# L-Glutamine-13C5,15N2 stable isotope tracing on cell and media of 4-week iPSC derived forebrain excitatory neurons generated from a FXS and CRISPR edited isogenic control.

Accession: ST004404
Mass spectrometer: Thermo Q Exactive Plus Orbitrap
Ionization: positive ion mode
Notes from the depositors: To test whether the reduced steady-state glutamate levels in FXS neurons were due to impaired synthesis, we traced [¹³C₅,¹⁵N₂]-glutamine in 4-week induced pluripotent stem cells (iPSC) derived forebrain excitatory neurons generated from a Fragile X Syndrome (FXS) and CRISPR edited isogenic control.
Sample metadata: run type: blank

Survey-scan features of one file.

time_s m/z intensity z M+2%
16 88.076 4.4e6 - -
19 74.097 3.7e6 - -
32 123.056 1.8e6 - -
42 171.113 2.3e6 - -
48 171.113 2.3e6 - -
48 123.056 1.8e6 - -
50 88.076 4.2e6 - -
50 74.097 3.8e6 - -
63 237.196 1.2e6 1 -
70 123.055 1.9e6 - -
76 123.056 1.8e6 - -
88 171.113 2.2e6 - -
90 131.118 1.6e6 - -
99 171.113 2.2e6 - -
108 88.076 4.2e6 - -
109 116.144 1.9e6 1 -
115 850.251 1.7e6 1 67
117 702.213 2.6e6 1 47
117 628.195 2.6e6 1 38
117 776.232 2.4e6 1 55
117 371.101 2.1e6 1 16
117 554.176 1.8e6 1 31
117 924.270 1.2e6 1 75
117 223.063 1.0e6 - -
121 536.165 4.3e6 1 30
121 610.184 3.4e6 1 37
121 393.286 2.6e6 1 3
121 376.259 1.5e6 1 -
122 684.203 2.0e6 1 37
124 387.180 3.1e7 1 3
124 404.206 1.4e7 1 4
124 105.070 3.8e6 1 -
124 267.122 2.1e6 1 -
124 121.065 1.7e6 1 -
125 432.238 8.6e6 1 4
127 367.132 9.5e7 1 4
128 389.114 2.1e6 1 -
130 240.180 1.7e6 1 -
131 160.043 5.1e7 1 5
131 114.037 5.0e6 1 4
133 335.106 5.1e7 1 4
133 176.071 3.4e7 1 -
133 357.088 2.0e7 1 4
133 691.186 1.4e6 1 15
134 380.163 2.5e7 1 4
134 373.061 2.8e6 1 10
134 352.132 1.7e6 1 8
138 309.127 2.8e6 1 -
140 226.180 2.3e6 1 -
140 244.191 1.3e6 1 -
143 156.138 1.9e6 1 -
146 160.043 1.0e7 - -
147 465.217 5.2e6 1 -
148 302.196 9.0e6 1 -
148 192.159 5.0e6 1 -
148 171.113 3.6e6 - -
148 466.201 2.7e6 1 -
148 456.180 2.2e6 1 -
148 116.071 1.7e6 - -
148 239.149 1.6e6 1 -
148 528.180 1.5e6 1 -
148 353.116 1.4e6 1 -
150 573.205 2.7e7 1 8
150 354.145 4.3e6 1 3
150 595.187 2.6e6 1 9
150 282.114 1.7e6 2 -
150 198.112 1.2e6 - -
151 515.169 4.8e7 1 3
151 195.123 1.4e6 - -
153 537.151 8.8e6 1 3
154 553.125 1.8e6 1 12
156 188.128 1.0e6 1 -
157 88.076 4.7e6 - -
157 114.092 3.9e6 1 -
157 113.108 2.8e6 - -
159 267.145 3.5e6 1 -
161 74.097 4.8e6 - -
163 72.081 1.2e6 - -
175 178.123 2.5e6 1 -
182 123.055 1.2e7 - -
185 216.123 1.1e6 1 -
186 234.133 1.7e6 1 -
186 208.154 1.0e6 1 -
188 123.055 1.6e8 - -
188 355.063 4.5e6 1 5
189 146.060 1.4e6 1 -
190 79.022 4.5e6 1 5
192 164.082 1.1e6 1 -
193 123.055 2.2e8 1 -
193 202.180 4.9e6 1 -
193 79.022 3.8e6 1 -
193 124.052 1.4e6 1 -
193 97.040 1.3e6 - -
193 80.050 1.1e6 - -
195 74.097 4.6e6 - -
195 113.108 2.7e6 - -
198 97.040 1.5e6 1 -
198 114.092 1.1e6 - -
199 167.093 3.0e7 1 -
201 113.108 3.3e6 - -
